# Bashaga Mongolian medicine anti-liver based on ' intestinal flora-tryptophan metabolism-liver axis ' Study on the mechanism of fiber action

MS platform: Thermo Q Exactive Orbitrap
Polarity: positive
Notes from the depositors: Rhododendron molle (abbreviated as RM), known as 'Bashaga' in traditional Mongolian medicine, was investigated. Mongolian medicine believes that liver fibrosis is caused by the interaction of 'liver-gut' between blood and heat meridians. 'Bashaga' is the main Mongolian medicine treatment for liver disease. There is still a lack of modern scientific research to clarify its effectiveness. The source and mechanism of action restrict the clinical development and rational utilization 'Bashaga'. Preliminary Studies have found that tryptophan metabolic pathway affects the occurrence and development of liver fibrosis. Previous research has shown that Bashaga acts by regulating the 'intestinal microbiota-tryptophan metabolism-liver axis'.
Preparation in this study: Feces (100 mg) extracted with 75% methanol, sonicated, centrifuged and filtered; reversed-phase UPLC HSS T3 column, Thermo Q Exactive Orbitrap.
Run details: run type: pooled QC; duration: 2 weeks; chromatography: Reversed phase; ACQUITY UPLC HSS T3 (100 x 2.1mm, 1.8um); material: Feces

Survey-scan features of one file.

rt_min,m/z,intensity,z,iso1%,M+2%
2.45,282.1201,3.8e5,-,-,-
2.45,213.0874,3.8e5,-,-,-
2.45,228.0871,3.8e5,-,-,-
2.45,333.1658,3.7e5,-,-,-
2.45,142.0502,3.7e5,-,-,-
2.45,241.1295,3.3e5,-,-,-
2.45,298.1147,3.2e5,-,-,-
2.45,258.1089,3.2e5,-,-,-
2.49,213.1237,1.8e6,-,-,-
2.49,233.1499,1.6e6,-,-,-
2.49,204.0871,1.3e6,-,-,-
2.49,304.1505,1.2e6,-,-,-
2.49,291.1554,1.2e6,-,-,-
2.49,126.0554,1.1e6,-,-,-
2.49,226.1188,1.0e6,-,-,-
2.49,300.1447,9.6e5,-,-,-
2.49,155.0341,8.2e5,-,-,-
2.49,190.0713,7.9e5,-,-,-
2.49,128.0709,6.4e5,-,-,-
2.49,276.1557,6.2e5,-,-,-
2.49,147.1131,6.0e5,-,-,-
2.49,226.1552,5.7e5,-,-,-
2.49,170.0927,5.6e5,-,-,-
2.49,218.1027,5.4e5,-,-,-
2.49,172.1335,4.7e5,-,-,-
2.49,333.1770,4.7e5,-,-,-
2.49,148.0607,4.0e5,-,-,-
2.49,375.1882,4.0e5,-,-,-
2.49,331.1978,3.2e5,-,-,-
2.49,159.1132,3.2e5,-,-,-
2.49,236.1033,3.1e5,-,-,-
2.52,288.2032,2.3e6,-,-,-
2.52,246.1451,2.3e6,-,-,-
2.52,137.1075,2.0e6,-,-,-
2.52,190.1441,2.0e6,-,-,-
2.52,212.1032,1.8e6,-,-,-
2.52,244.1294,1.7e6,-,-,-
2.52,300.1920,1.7e6,-,-,-
2.52,313.1762,1.6e6,-,-,-
2.52,240.0870,1.4e6,-,-,-
2.52,229.1550,1.4e6,-,-,-
2.52,497.1983,1.4e6,-,-,-
2.52,121.0653,1.3e6,-,-,-
2.52,256.1294,1.2e6,-,-,-
2.52,198.0764,1.2e6,-,-,-
2.52,242.1026,1.1e6,-,-,-
2.52,270.1340,1.1e6,-,-,-
2.52,182.1179,1.1e6,-,-,-
2.52,286.1401,1.1e6,-,-,-
2.52,257.1500,1.1e6,-,-,-
2.52,294.2180,1.0e6,-,-,-
2.52,188.1284,1.0e6,-,-,-
2.52,175.1081,1.0e6,-,-,-
2.52,287.1242,9.9e5,-,-,-
2.52,201.1237,9.7e5,-,-,-
2.52,287.1604,9.3e5,-,-,-
2.52,342.1663,8.9e5,-,-,-
2.52,254.1865,8.5e5,-,-,-
2.52,314.1712,8.0e5,-,-,-
2.52,185.0924,7.9e5,-,-,-
2.52,156.0771,7.4e5,-,-,-
2.52,257.1136,7.3e5,-,-,-
2.52,115.9646,7.1e5,-,-,-
2.52,303.1663,7.1e5,-,-,-
2.52,127.0394,6.5e5,-,-,-
2.52,232.1295,6.2e5,-,-,-
2.52,278.1603,6.1e5,-,-,-
2.52,258.1453,6.1e5,-,-,-
2.52,129.1026,5.9e5,-,-,-
2.52,187.1445,5.9e5,-,-,-
2.52,344.1817,5.6e5,-,-,-
2.52,399.1763,5.1e5,-,-,-
2.52,294.1549,4.9e5,-,-,-
2.52,284.0992,4.8e5,-,-,-
2.52,256.0929,4.7e5,-,-,-
2.52,284.1247,4.3e5,-,-,-
2.52,173.1288,4.3e5,-,-,-
2.52,327.1554,4.3e5,-,-,-
2.52,206.1027,4.2e5,-,-,-
2.52,114.0667,4.1e5,-,-,-
2.52,244.1659,4.1e5,-,-,-
2.52,180.0658,3.9e5,-,-,-
2.52,298.1402,3.9e5,-,-,-
2.52,254.1501,3.8e5,-,-,-
2.52,369.1658,3.7e5,-,-,-
2.52,251.1029,3.7e5,-,-,-
2.52,300.1195,3.7e5,-,-,-
2.52,183.0768,3.2e5,-,-,-
2.56,229.1187,2.1e6,-,-,-
2.56,225.1237,1.9e6,-,-,-
2.56,262.1112,1.6e6,-,-,-
2.56,221.1288,1.6e6,-,-,-
2.56,160.0971,1.6e6,-,-,-
2.56,214.1189,1.6e6,-,-,-
2.56,218.1390,1.4e6,-,-,-
2.56,298.1765,1.3e6,-,-,-
2.56,285.1449,1.3e6,-,-,-
2.56,242.1136,1.2e6,-,-,-
2.56,324.1922,1.1e6,-,-,-
2.56,211.1081,1.1e6,-,-,-
2.56,253.0823,1.0e6,-,-,-
2.56,241.1186,1.0e6,-,-,-
2.56,342.1550,9.5e5,-,-,-
2.56,240.1345,9.3e5,-,-,-
2.56,183.1132,9.1e5,-,-,-
2.56,260.1496,8.3e5,-,-,-
2.56,232.0270,8.1e5,-,-,-
2.56,142.0866,8.1e5,-,-,-
2.56,230.1027,7.8e5,-,-,-
2.56,210.0765,7.5e5,-,-,-
2.56,300.1558,7.3e5,-,-,-
2.56,285.1562,7.1e5,-,-,-
2.56,284.1609,7.1e5,-,-,-
2.56,312.1449,7.0e5,-,-,-
2.56,316.1014,6.9e5,-,-,-
2.56,265.1187,6.9e5,-,-,-
2.56,271.1293,6.9e5,-,-,-
2.56,296.1608,6.7e5,-,-,-
2.56,151.0617,6.6e5,-,-,-
2.56,228.1236,5.7e5,-,-,-
2.56,222.1128,5.5e5,-,-,-
2.56,328.1507,5.2e5,-,-,-
2.56,317.1712,5.0e5,-,-,-
2.56,330.1662,5.0e5,-,-,-
2.56,312.1556,4.8e5,-,-,-
2.56,301.1401,4.8e5,-,-,-
2.56,283.1401,4.8e5,-,-,-
2.56,317.1821,4.7e5,-,-,-
2.56,118.0867,4.6e5,-,-,-
2.56,357.1660,4.6e5,-,-,-
2.56,167.0821,4.6e5,-,-,-
2.56,310.1399,4.5e5,-,-,-
2.56,236.1282,4.5e5,-,-,-
2.56,314.1604,4.3e5,-,-,-
2.56,328.1871,4.0e5,-,-,-
2.56,348.1765,4.0e5,-,-,-
2.56,193.0975,3.8e5,-,-,-
2.56,216.0871,3.6e5,-,-,-
2.59,212.0921,1.9e6,-,-,-
2.59,245.1501,1.6e6,-,-,-
2.59,148.0395,1.2e6,-,-,-
2.59,310.1765,1.1e6,-,-,-
2.59,194.0815,9.6e5,-,-,-
2.59,275.1241,8.7e5,-,-,-
2.59,238.1076,7.7e5,-,-,-
2.59,216.1347,7.6e5,-,-,-
2.59,239.1030,7.4e5,-,-,-
2.59,269.1138,7.0e5,-,-,-
2.59,294.1816,6.2e5,-,-,-
2.59,207.1132,6.1e5,-,-,-
2.59,282.1454,5.9e5,-,-,-
2.59,354.2027,5.6e5,-,-,-
2.59,153.0661,5.1e5,-,-,-
2.59,299.1248,4.3e5,-,-,-
2.59,353.1713,3.5e5,-,-,-
2.59,138.0916,2.9e5,-,-,-
2.59,196.0608,2.9e5,-,-,-
2.59,293.1137,2.8e5,-,-,-
2.59,322.1403,2.8e5,-,-,-
2.63,228.1347,2.2e6,-,-,-
2.63,254.1391,1.6e6,-,-,-
2.63,253.1550,1.5e6,-,-,-
2.63,111.9689,1.3e6,-,-,-
2.63,513.3078,1.1e6,-,-,-
2.63,154.0866,1.1e6,-,-,-
2.63,204.1236,9.7e5,-,-,-
2.63,318.1663,9.1e5,-,-,-
2.63,184.1085,8.9e5,-,-,-
2.63,318.2027,8.1e5,-,-,-
2.63,169.0975,7.9e5,-,-,-
2.63,266.1252,7.7e5,-,-,-
2.63,479.1880,7.2e5,-,-,-
2.63,289.1761,4.1e5,-,-,-
2.63,235.1081,3.8e5,-,-,-
2.63,281.1137,3.0e5,-,-,-
2.66,251.1393,1.8e6,-,-,-
2.66,167.0568,1.7e6,-,-,-
2.66,181.1339,1.0e6,-,-,-
2.66,280.1661,1.0e6,-,-,-
2.66,288.1922,1.0e6,-,-,-
2.66,234.1242,9.7e5,-,-,-
2.66,346.1977,8.7e5,-,-,-
2.66,241.1550,7.6e5,-,-,-
2.66,332.1817,5.6e5,-,-,-
2.66,279.1015,5.3e5,-,-,-
2.66,371.1933,5.2e5,-,-,-
2.66,311.1242,4.1e5,-,-,-
2.66,382.1978,3.3e5,-,-,-
2.66,209.0924,3.0e5,-,-,-
2.66,351.1553,2.5e5,-,-,-
2.70,281.1500,2.1e6,1,16,-
2.70,248.1145,2.0e6,-,-,-
2.70,208.1337,1.7e6,-,-,-
2.70,360.2135,1.3e6,-,-,-
2.70,252.1232,1.3e6,-,-,-
2.70,200.0922,1.2e6,-,-,-
2.70,343.1869,9.5e5,-,-,-
2.70,295.1293,7.5e5,-,-,-
2.70,272.1609,7.3e5,-,-,-
2.70,266.1389,7.1e5,-,-,-
2.70,270.1453,6.9e5,-,-,-
2.70,329.1822,6.3e5,-,-,-
2.70,259.1656,6.2e5,-,-,-
2.70,323.1607,6.2e5,-,-,-
2.70,101.0604,5.7e5,-,-,-
2.70,206.1180,5.5e5,-,-,-
2.70,238.1440,5.3e5,-,-,-
2.70,341.1824,4.5e5,-,-,-
2.70,260.1134,4.1e5,-,-,-
2.70,325.1400,3.2e5,-,-,-
2.70,340.1508,2.3e5,-,-,-
2.73,149.0601,1.7e6,-,-,-
2.73,355.1980,1.2e6,-,-,-
2.73,237.1237,1.2e6,-,-,-
2.73,242.1503,1.2e6,-,-,-
2.73,219.1133,9.3e5,-,-,-
2.73,199.1445,8.8e5,-,-,-
2.73,332.2182,7.8e5,-,-,-
2.73,511.2926,7.7e5,-,-,-
2.73,301.1763,6.9e5,-,-,-
2.73,338.1714,6.5e5,-,-,-
2.73,213.1601,6.3e5,-,-,-
2.73,350.1715,6.1e5,-,-,-
2.73,355.1504,5.7e5,-,-,-
2.73,347.1926,5.5e5,-,-,-
2.73,221.0923,5.3e5,-,-,-
2.73,312.1922,5.1e5,-,-,-
2.73,214.1078,5.0e5,-,-,-
2.73,282.1817,4.8e5,-,-,-
2.73,274.2017,4.8e5,-,-,-
2.73,258.1342,4.7e5,-,-,-
2.73,220.1088,4.2e5,-,-,-
2.73,112.9673,4.0e5,-,-,-
2.73,294.1342,3.9e5,-,-,-
2.73,343.1981,3.9e5,-,-,-
2.73,324.1557,3.7e5,-,-,-
2.77,243.1344,1.5e6,-,-,-
2.77,202.1078,1.5e6,-,-,-
2.77,198.1129,1.2e6,-,-,-
2.77,148.1124,9.6e5,-,-,-
2.77,184.0973,9.5e5,-,-,-
2.77,218.0929,7.5e5,-,-,-
2.77,110.5222,7.3e5,-,-,-
2.77,143.1183,7.2e5,-,-,-
2.77,389.2037,6.9e5,-,-,-
2.77,362.2079,6.8e5,-,-,-
2.77,114.9646,5.3e5,-,-,-
2.77,362.1716,5.3e5,-,-,-
2.77,280.1549,5.2e5,-,-,-
2.77,330.2027,4.8e5,-,-,-
2.77,326.2076,4.2e5,-,-,-
2.77,352.1870,3.8e5,-,-,-
2.77,348.1558,3.6e5,-,-,-
2.77,315.1919,3.5e5,-,-,-
2.77,308.1610,2.8e5,-,-,-
2.77,335.1242,2.0e5,-,-,-
2.77,370.1978,2.0e5,-,-,-
2.80,254.1027,2.3e6,-,-,-
2.80,116.0712,1.9e6,-,-,-
2.80,304.1871,1.4e6,-,-,-
2.80,339.1922,1.3e6,-,-,-
2.80,253.1187,1.0e6,-,-,-
2.80,314.2078,9.5e5,-,-,-
2.80,216.1235,9.4e5,-,-,-
2.80,327.1918,7.1e5,-,-,-
2.80,293.1500,7.1e5,-,-,-
2.80,302.1393,7.0e5,-,-,-
2.80,140.0709,6.5e5,-,-,-
2.80,233.1288,6.4e5,-,-,-
2.80,299.1716,6.1e5,-,-,-
2.80,125.9646,5.8e5,-,-,-
2.80,325.1510,5.6e5,-,-,-
2.80,255.1708,5.2e5,-,-,-
2.80,291.1341,5.1e5,-,-,-
2.80,339.1556,5.1e5,-,-,-
2.80,284.1497,5.0e5,-,-,-
2.80,294.1454,4.9e5,-,-,-
2.80,155.0706,4.9e5,-,-,-
2.80,307.1659,4.7e5,-,-,-
2.80,292.1297,4.6e5,-,-,-
2.80,295.2021,4.5e5,-,-,-
2.80,204.1599,4.4e5,-,-,-
2.80,337.1761,4.4e5,-,-,-
2.80,198.1242,4.2e5,-,-,-
2.80,183.0768,4.1e5,-,-,-
2.80,230.1506,3.9e5,-,-,-
2.80,296.1974,3.9e5,-,-,-
2.80,250.1442,3.9e5,-,-,-
2.80,340.1869,3.8e5,-,-,-
2.80,366.1665,3.7e5,-,-,-
2.80,380.1814,3.2e5,-,-,-
2.80,117.9600,3.1e5,-,-,-
2.80,246.1242,2.8e5,-,-,-
2.80,367.1507,2.7e5,-,-,-
2.80,282.1704,2.6e5,-,-,-
2.80,215.0919,2.5e5,-,-,-
2.80,174.9538,2.0e5,-,-,-
2.84,172.5204,1.6e6,-,-,-
2.84,171.9933,1.4e6,-,-,-
2.84,319.1516,1.3e6,-,-,-
2.84,303.0067,1.1e6,-,-,-
2.84,281.1863,9.7e5,-,-,-
2.84,374.2291,7.4e5,-,-,-
2.84,274.1766,6.6e5,-,-,-
2.84,381.2276,6.4e5,-,-,-
2.84,290.1714,6.1e5,-,-,-
2.84,178.9910,6.0e5,-,-,-
2.84,357.2136,5.7e5,-,-,-
2.84,172.0971,5.5e5,-,-,-
2.84,248.1398,5.5e5,-,-,-
2.84,264.1597,4.6e5,-,-,-
2.84,280.1298,4.4e5,-,-,-
2.84,156.1023,4.2e5,-,-,-
2.84,316.1873,3.5e5,-,-,-
2.84,252.1599,3.2e5,-,-,-
2.84,277.1550,2.7e5,-,-,-
2.87,146.1179,1.7e6,-,-,-
2.87,110.5222,1.4e6,-,-,-
2.87,230.0485,1.2e6,-,-,-
2.87,324.2173,1.1e6,-,-,-
2.87,105.0705,1.0e6,-,-,-
2.87,305.1710,9.4e5,-,-,-
2.87,199.9757,7.7e5,-,-,-
2.87,245.1612,7.3e5,-,-,-
2.87,195.9939,6.4e5,-,-,-
2.87,313.1398,6.3e5,-,-,-
2.87,172.9568,6.1e5,-,-,-
2.87,180.9901,6.0e5,-,-,-
2.87,251.1028,3.3e5,-,-,-
2.87,111.5222,2.3e5,-,-,-
2.91,297.1813,2.0e6,-,-,-
2.91,311.1606,1.8e6,1,16,-
2.91,146.0604,1.8e6,-,-,-
2.91,319.1656,1.7e6,-,-,-
2.91,328.2234,1.0e6,-,-,-
2.91,150.0554,4.9e5,-,-,-
2.91,383.1817,3.8e5,-,-,-
2.91,170.0603,3.3e5,-,-,-
2.91,351.1920,3.0e5,-,-,-
2.94,256.1911,2.1e6,-,-,-
2.94,385.1763,2.1e6,-,-,-
2.94,220.1547,1.9e6,-,-,-
2.94,248.1495,1.4e6,-,-,-
2.94,335.1605,1.2e6,-,-,-
2.94,249.1235,1.1e6,-,-,-
2.94,249.1600,1.0e6,-,-,-
2.94,260.1034,9.9e5,-,-,-
2.94,134.0968,8.3e5,-,-,-
2.94,115.0759,7.3e5,-,-,-
2.94,321.1812,7.1e5,-,-,-
2.94,337.1399,4.2e5,-,-,-
2.94,190.0866,3.9e5,-,-,-
2.94,303.1347,3.3e5,-,-,-
2.94,288.1810,3.0e5,-,-,-
2.94,345.2140,2.5e5,-,-,-
2.94,345.1814,2.4e5,-,-,-
2.94,291.1708,2.1e5,-,-,-
2.98,223.1081,1.5e6,-,-,-
2.98,495.2976,1.5e6,-,-,-
2.98,321.1449,6.7e5,-,-,-
2.98,266.1754,6.1e5,-,-,-
2.98,277.1188,5.0e5,-,-,-
2.98,394.2339,3.4e5,-,-,-
2.98,246.1704,3.1e5,-,-,-
3.01,326.1713,4.2e5,-,-,-
3.01,346.1767,2.5e5,-,-,-
3.05,165.0550,1.5e6,-,-,-
3.05,349.1764,1.3e6,-,-,-
3.05,391.1868,9.8e5,-,-,-
3.05,247.1081,9.2e5,-,-,-
3.05,286.1766,6.6e5,-,-,-
3.05,334.1764,4.5e5,-,-,-
3.05,322.1765,4.1e5,-,-,-
3.09,307.9855,2.3e6,-,-,-
3.09,493.2814,2.0e6,-,-,-
3.09,344.0336,1.4e6,-,-,-
3.09,333.1813,1.3e6,-,-,-
3.09,144.0447,1.2e6,-,-,-
3.09,217.0975,1.2e6,-,-,-
3.09,285.1238,1.1e6,-,-,-
3.09,211.1080,1.1e6,-,-,-
3.09,315.1670,1.1e6,-,-,-
3.09,330.2390,1.0e6,-,-,-
3.09,349.0121,1.0e6,-,-,-
3.09,148.0395,1.0e6,-,-,-
3.09,373.2450,1.0e6,-,-,-
3.09,161.0475,1.0e6,-,-,-
3.09,234.1338,9.2e5,-,-,-
3.09,164.0709,8.9e5,-,-,-
3.09,251.1756,8.6e5,-,-,-
3.09,302.1504,8.5e5,-,-,-
3.09,262.1190,8.5e5,-,-,-
3.09,343.0254,8.3e5,-,-,-
3.09,288.1709,8.3e5,-,-,-
3.09,308.1318,8.2e5,-,-,-
3.09,161.0124,8.0e5,-,-,-
3.09,247.1444,7.7e5,-,-,-
3.09,355.2230,7.7e5,-,-,-
3.09,359.2293,7.6e5,-,-,-
3.09,173.5396,7.5e5,-,-,-
